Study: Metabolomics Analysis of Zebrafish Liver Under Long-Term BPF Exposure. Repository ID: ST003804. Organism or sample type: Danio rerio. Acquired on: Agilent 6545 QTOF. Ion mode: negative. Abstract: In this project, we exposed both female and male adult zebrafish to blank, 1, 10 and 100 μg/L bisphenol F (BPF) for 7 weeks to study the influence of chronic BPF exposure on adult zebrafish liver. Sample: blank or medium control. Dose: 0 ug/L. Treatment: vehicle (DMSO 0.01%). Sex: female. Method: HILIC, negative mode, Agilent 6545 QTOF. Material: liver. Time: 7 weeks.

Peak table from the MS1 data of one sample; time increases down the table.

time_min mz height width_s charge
0.36 103.0 3.2e2 16 -
0.62 210.9 6.4e2 17 -
0.62 175.0 5.0e2 18 -
0.64 500.8 4.3e2 16 -
0.64 169.1 4.2e2 16 -
0.64 136.0 4.1e2 20 -
0.66 439.9 6.6e2 18 -
0.66 202.0 4.9e2 16 -
0.66 493.9 3.7e2 16 -
0.67 143.1 5.5e2 34 -
0.67 279.9 4.4e2 16 -
0.67 588.8 4.3e2 16 -
0.69 199.0 3.1e2 18 -
0.71 171.0 6.6e2 21 -
0.71 257.9 3.1e2 16 -
0.72 174.0 6.1e2 19 -
0.72 79.0 4.1e2 13 -
0.74 597.8 3.6e2 14 -
0.74 432.9 2.9e2 12 -
0.76 578.8 5.4e2 16 -
0.76 411.1 4.2e2 16 -
0.77 380.9 5.3e2 17 -
0.77 614.8 2.7e2 12 -
0.79 456.8 6.0e2 16 -
0.79 83.0 5.1e2 21 -
0.79 430.8 4.5e2 17 -
0.79 674.8 3.9e2 14 -
0.81 510.9 5.8e2 16 -
0.81 165.0 3.2e2 5 -
0.81 143.0 3.0e2 21 -
0.81 141.0 2.8e2 16 -
0.82 596.8 6.8e2 16 -
0.82 370.9 6.3e2 16 -
0.82 552.8 5.4e2 16 -
0.82 442.9 3.4e2 15 -
0.82 379.9 3.3e2 12 -
0.84 250.0 6.9e2 27 -
0.84 519.8 6.9e2 17 -
0.84 534.8 5.4e2 16 -
0.84 520.8 5.1e2 16 -
0.84 570.8 5.1e2 15 -
0.84 441.9 4.0e2 15 -
0.84 700.8 3.0e2 13 -
0.87 79.0 5.5e2 9 -
0.87 150.0 2.6e2 9 -
0.89 280.1 7.1e2 5 -
0.92 513.2 6.9e2 4 -
0.92 93.0 2.7e2 10 -
0.94 541.3 7.1e2 5 -
0.94 671.3 6.9e2 4 -
0.94 771.5 6.9e2 4 -
0.94 418.3 6.1e2 6 -
0.94 301.6 5.8e2 5 -
0.94 319.2 5.5e2 4 -
0.96 566.4 6.1e2 5 -
0.96 390.2 5.1e2 14 -
0.97 719.5 5.1e2 4 -
0.97 432.2 5.0e2 14 -
0.97 381.3 4.7e2 5 -
0.97 89.0 3.5e2 10 -
0.97 351.2 3.0e2 4 -
0.99 370.0 7.2e2 6 -
0.99 330.2 6.2e2 6 -
0.99 905.5 5.2e2 4 -
0.99 315.2 5.1e2 7 -
0.99 352.2 5.0e2 4 -
0.99 380.2 4.8e2 5 -
0.99 577.4 4.8e2 4 -
0.99 452.2 4.6e2 4 -
0.99 349.3 4.0e2 5 -
0.99 295.1 3.9e2 7 -
0.99 101.1 3.9e2 24 -
0.99 426.2 3.5e2 7 -
0.99 382.2 3.5e2 4 -
1.01 374.2 7.1e2 7 -
1.01 832.5 6.4e2 6 1
1.01 325.2 3.3e2 4 -
1.02 346.1 6.5e2 10 -
1.02 415.3 5.3e2 5 -
1.02 116.9 5.3e2 4 -
1.02 468.2 4.9e2 8 -
1.02 555.3 4.7e2 6 -
1.02 350.2 4.7e2 11 -
1.02 378.2 4.3e2 5 -
1.02 448.3 3.9e2 6 -
1.02 466.2 3.9e2 12 -
1.04 814.5 6.8e2 8 1
1.04 776.5 5.8e2 7 -
1.04 251.2 5.6e2 7 -
1.04 372.2 5.1e2 8 -
1.04 772.5 4.0e2 10 -
1.06 300.1 6.1e2 6 -
1.06 830.6 4.8e2 7 -
1.06 440.2 4.7e2 10 -
1.06 334.2 3.7e2 10 -
1.06 716.5 3.4e2 4 -
1.06 812.5 3.0e2 5 -
1.07 197.1 6.4e2 5 -
1.07 298.1 6.4e2 13 -
1.07 370.2 6.2e2 10 -
1.07 834.6 6.1e2 7 -
1.07 484.2 5.6e2 10 -
1.07 862.5 4.9e2 8 -
1.07 320.2 4.4e2 9 -
1.07 442.2 4.1e2 8 -
1.07 810.5 3.5e2 6 -
1.09 832.6 6.2e2 7 -
1.09 274.1 6.0e2 8 -
1.09 637.4 4.8e2 7 -
1.09 121.0 4.3e2 35 -
1.09 404.2 4.3e2 10 -
1.09 849.5 3.7e2 7 -
1.09 900.5 2.5e2 4 -
1.11 75.0 5.4e2 35 -
1.11 376.2 5.3e2 11 -
1.11 92.0 4.6e2 35 -
1.11 183.0 4.3e2 10 -
1.11 392.2 3.2e2 7 -
1.13 344.2 6.6e2 9 -
1.14 342.1 3.4e2 5 -
1.14 79.0 3.0e2 5 -
1.16 361.2 5.4e2 4 -
1.19 423.2 6.7e2 7 -
1.21 544.3 5.4e2 5 -
1.28 121.0 5.0e2 34 -
1.33 140.1 4.4e2 6 -
1.34 214.0 6.6e2 14 -
1.34 208.9 5.2e2 21 -
1.34 184.1 5.1e2 10 -
1.34 215.1 4.7e2 8 -
1.34 175.0 4.6e2 11 -
1.34 78.0 3.8e2 29 -
1.36 173.0 6.7e2 13 -
1.36 311.2 5.7e2 8 -
1.36 311.0 4.5e2 8 -
1.41 346.9 3.3e2 14 -
1.48 524.3 3.4e2 7 -
1.48 703.2 3.0e2 11 -
1.48 828.3 2.8e2 5 -
1.49 562.9 6.4e2 21 -
1.49 328.9 2.4e2 6 -
1.53 125.9 7.2e2 25 -
1.53 475.8 2.9e2 9 -
1.53 557.3 2.6e2 7 -
1.54 194.9 6.6e2 15 -
1.54 107.9 4.2e2 24 -
1.54 352.3 3.7e2 26 -
1.54 417.8 3.1e2 6 -
1.54 348.9 2.8e2 10 -
1.56 649.8 4.5e2 16 -
1.56 430.8 3.4e2 11 -
1.59 256.2 4.3e2 33 -
1.59 651.8 4.1e2 14 -
1.59 121.0 2.4e2 5 -
1.61 284.3 3.4e2 16 -
1.61 89.0 2.5e2 9 -
1.63 157.1 4.1e2 37 -
1.63 517.8 3.7e2 13 -
1.64 139.0 6.4e2 27 -
1.66 485.1 4.9e2 12 -
1.66 439.9 4.1e2 10 -
1.66 106.0 2.6e2 5 -
1.68 297.2 7.1e2 14 -
1.68 194.9 6.7e2 10 -
1.68 840.5 4.9e2 13 -
1.68 293.0 4.7e2 7 -
1.68 518.8 4.6e2 20 -
1.68 379.9 3.7e2 4 -
1.68 275.9 3.6e2 4 -
1.69 868.6 5.9e2 11 -
1.69 818.6 5.3e2 10 -
1.69 294.8 5.1e2 12 -
1.69 265.1 4.3e2 15 -
1.69 292.8 4.0e2 11 -
1.69 762.5 3.9e2 7 -
1.69 198.0 3.5e2 5 -
1.69 219.0 3.4e2 4 -
1.69 288.1 3.3e2 6 -
1.69 850.6 2.8e2 5 -
1.71 892.6 5.0e2 12 -
1.71 207.9 4.8e2 15 -
1.71 883.5 4.3e2 8 -
1.71 834.5 3.5e2 6 -
1.73 387.0 6.9e2 7 -
1.73 136.0 4.6e2 78 -
1.73 179.0 2.8e2 5 -
1.74 790.5 3.4e2 6 -
1.74 115.9 3.3e2 8 -
1.76 239.1 5.0e2 14 -
1.76 835.2 3.5e2 5 -
1.78 254.0 4.2e2 11 -
1.79 745.3 4.1e2 5 -
1.79 966.0 3.4e2 12 -
1.83 290.1 5.0e2 10 -
1.83 150.0 4.3e2 16 -
1.84 85.0 5.3e2 4 -
1.86 125.9 7.0e2 18 -
1.86 512.3 6.5e2 5 -
1.86 267.1 6.0e2 5 -
1.86 520.3 3.5e2 7 -
1.88 371.2 4.5e2 9 -
1.89 236.1 6.5e2 4 -
1.89 305.1 6.1e2 9 -
1.89 89.0 4.3e2 46 -
1.89 186.1 2.6e2 5 -
1.91 180.0 5.8e2 4 -
1.91 727.3 4.0e2 5 -
1.91 363.1 3.6e2 7 -
1.93 368.1 6.5e2 8 -
1.93 143.1 5.6e2 13 -
1.93 527.3 3.9e2 8 -
1.93 708.3 3.4e2 5 -
1.94 362.6 5.6e2 9 -
1.94 210.0 5.5e2 5 -
1.94 232.0 5.3e2 9 -
1.96 190.1 7.2e2 7 -
1.96 519.3 6.5e2 8 -
1.98 293.2 4.9e2 19 -
1.98 389.0 3.8e2 12 -
1.99 383.1 4.3e2 8 -
1.99 411.1 3.0e2 17 -
2.01 250.1 4.9e2 12 -
2.01 191.0 3.5e2 5 -
2.01 611.4 3.0e2 10 -
2.03 256.2 5.8e2 24 -
2.04 212.0 5.7e2 8 -
2.04 562.9 4.0e2 117 -
2.04 451.2 3.6e2 7 -
2.04 750.3 3.6e2 6 -
2.06 712.3 7.0e2 15 -
2.06 268.1 4.9e2 5 -
2.06 171.1 2.7e2 8 -
2.08 157.1 4.8e2 28 -
2.08 423.0 4.6e2 8 -
2.08 359.1 3.8e2 5 -
2.08 101.1 3.8e2 11 -
2.08 339.2 3.4e2 28 -
2.08 519.8 2.8e2 14 -
2.08 150.0 2.8e2 11 -
2.09 169.0 3.8e2 11 -
2.11 639.3 4.8e2 13 -
2.13 632.3 4.9e2 14 -
2.13 78.0 4.4e2 141 -
2.13 272.2 3.5e2 8 -
2.13 101.1 3.2e2 6 -
2.13 89.0 2.8e2 8 -
2.13 93.0 2.6e2 12 -
2.14 236.1 3.9e2 9 -
2.14 165.0 2.8e2 9 -
2.16 260.0 7.0e2 5 -
2.16 115.1 6.7e2 20 -
2.16 180.0 5.5e2 9 -
2.16 486.0 4.1e2 8 -
2.18 227.1 6.1e2 14 -
2.18 79.0 4.6e2 181 -
2.18 670.4 3.0e2 10 -
2.18 265.1 2.8e2 17 -
2.18 596.8 2.6e2 8 -
2.19 177.0 6.8e2 10 -
2.19 127.0 6.7e2 11 -
2.19 401.1 3.8e2 8 -
2.19 333.0 3.5e2 5 -
2.19 499.1 2.8e2 19 -
2.21 105.0 4.9e2 9 -
2.21 229.0 3.4e2 6 -
2.23 213.6 5.3e2 18 -
2.23 220.6 3.8e2 11 -
2.23 407.3 3.6e2 13 -
2.24 126.1 3.0e2 8 -
2.26 256.2 5.7e2 63 -
2.28 464.1 7.1e2 12 -
2.28 227.1 4.6e2 4 -
2.28 322.1 4.3e2 13 -
2.28 85.0 4.0e2 21 -
2.28 355.1 2.9e2 7 -
2.29 358.0 7.2e2 10 -
2.29 106.0 5.2e2 49 -
2.29 304.1 5.2e2 15 -
2.29 224.1 5.0e2 9 -
2.29 337.0 4.3e2 7 -
2.29 284.9 4.1e2 5 -
2.29 405.5 3.5e2 7 -
2.29 238.1 3.4e2 11 -
2.31 87.0 6.0e2 32 -
2.31 143.1 5.3e2 23 -
2.33 161.0 3.1e2 8 -
2.33 384.1 2.6e2 7 -
2.36 689.3 7.3e2 18 -
2.36 441.0 4.8e2 7 -
2.36 101.1 4.1e2 11 -
2.38 115.1 5.8e2 4 -
2.38 150.0 3.4e2 15 -
2.38 238.1 2.9e2 5 -
2.38 411.1 2.9e2 10 -
2.39 391.2 4.6e2 16 -
2.39 499.1 3.1e2 34 -
2.39 500.8 2.6e2 13 -
2.41 302.2 5.1e2 18 -
2.41 471.3 4.0e2 22 -
2.41 458.3 3.2e2 8 -
2.41 430.8 2.6e2 12 -
2.43 85.0 5.3e2 13 -
2.43 269.0 5.0e2 8 -
2.43 312.0 4.8e2 8 -
2.43 143.1 4.8e2 13 -
2.43 465.2 4.5e2 10 -
2.46 539.2 5.8e2 15 -
2.46 157.1 4.9e2 23 -
2.46 113.0 3.3e2 27 -
2.48 101.0 4.3e2 15 -
2.48 330.1 4.1e2 15 -
2.48 485.1 4.0e2 108 -
2.49 350.5 4.8e2 12 -
2.49 312.0 4.3e2 13 -
2.49 555.3 3.9e2 13 -
2.51 115.1 5.5e2 7 -
2.51 175.0 4.3e2 48 -
2.51 339.2 3.0e2 16 -
2.51 208.0 2.8e2 6 -
2.53 143.1 4.5e2 13 -
2.53 263.1 3.8e2 8 -
2.53 279.1 2.7e2 6 -
2.54 413.9 6.2e2 27 -
2.54 529.3 4.6e2 13 -
2.54 219.0 3.3e2 10 -
2.54 441.9 3.2e2 14 -
2.54 165.0 3.1e2 8 -
2.54 510.9 3.0e2 24 -
2.56 395.9 6.4e2 43 -
2.56 492.9 5.7e2 38 -
2.56 456.8 3.8e2 21 -
2.56 276.9 2.9e2 34 -
2.58 189.0 7.0e2 10 -
2.58 405.1 6.6e2 21 -
2.58 297.2 4.9e2 113 -
2.58 380.9 4.4e2 51 -
2.58 596.8 4.3e2 20 -
2.59 517.9 5.2e2 23 -
2.59 210.9 4.5e2 45 -
2.59 439.9 3.8e2 45 -
2.59 447.3 3.3e2 10 -
2.61 416.9 5.6e2 28 -
2.61 370.9 5.5e2 28 -
2.61 242.6 5.4e2 12 -
2.61 398.9 5.2e2 44 -
2.61 575.3 3.6e2 15 -
2.63 397.9 6.0e2 39 -
2.63 327.1 3.4e2 7 -
2.63 179.0 3.0e2 4 -
2.63 578.8 3.0e2 12 -
2.64 473.8 7.2e2 42 -
2.64 191.1 5.7e2 10 -
2.64 355.1 4.0e2 8 -
2.66 361.1 4.6e2 12 -
2.68 126.9 5.1e2 8 -
2.69 89.0 6.2e2 16 -
2.69 157.1 4.8e2 24 -
2.69 101.0 4.3e2 27 -
2.69 342.1 3.8e2 7 -
2.73 143.1 4.5e2 5 -
2.73 150.0 3.0e2 6 -
2.76 432.0 5.4e2 9 -
2.79 143.1 5.3e2 6 -
2.81 329.1 5.8e2 9 -
2.81 101.1 3.9e2 6 -
2.81 313.1 3.1e2 7 -
2.84 236.0 4.3e2 16 -
2.86 220.1 7.3e2 15 -
2.86 622.0 7.0e2 15 -
2.86 624.2 4.2e2 7 -
2.88 447.0 4.2e2 14 -
2.88 526.0 4.0e2 14 -
2.88 276.9 2.6e2 7 -
2.89 115.1 6.5e2 30 -
2.89 284.1 5.3e2 30 -
2.91 609.0 6.0e2 15 -
2.91 458.1 4.7e2 24 -
2.91 85.0 2.7e2 11 -
2.93 549.1 4.9e2 14 -
2.93 188.1 3.0e2 5 -
2.94 143.1 5.1e2 17 -
2.94 966.0 3.0e2 16 -
2.96 178.5 4.5e2 15 -
2.98 533.1 7.0e2 15 -
2.98 251.1 3.6e2 15 -
2.99 87.0 6.3e2 53 -
2.99 106.0 3.4e2 17 -
2.99 173.0 2.6e2 7 -
3.01 361.1 4.4e2 18 -
3.03 225.1 6.5e2 42 -
3.03 75.0 4.9e2 130 -
3.03 101.1 3.9e2 18 -
3.04 149.0 5.8e2 19 -
3.06 340.0 5.2e2 13 -
3.06 144.0 4.3e2 11 -
3.08 157.1 3.8e2 4 -
3.08 71.0 3.7e2 23 -
3.09 143.1 4.2e2 29 -
3.09 499.1 2.7e2 10 -
3.09 238.1 2.6e2 8 -
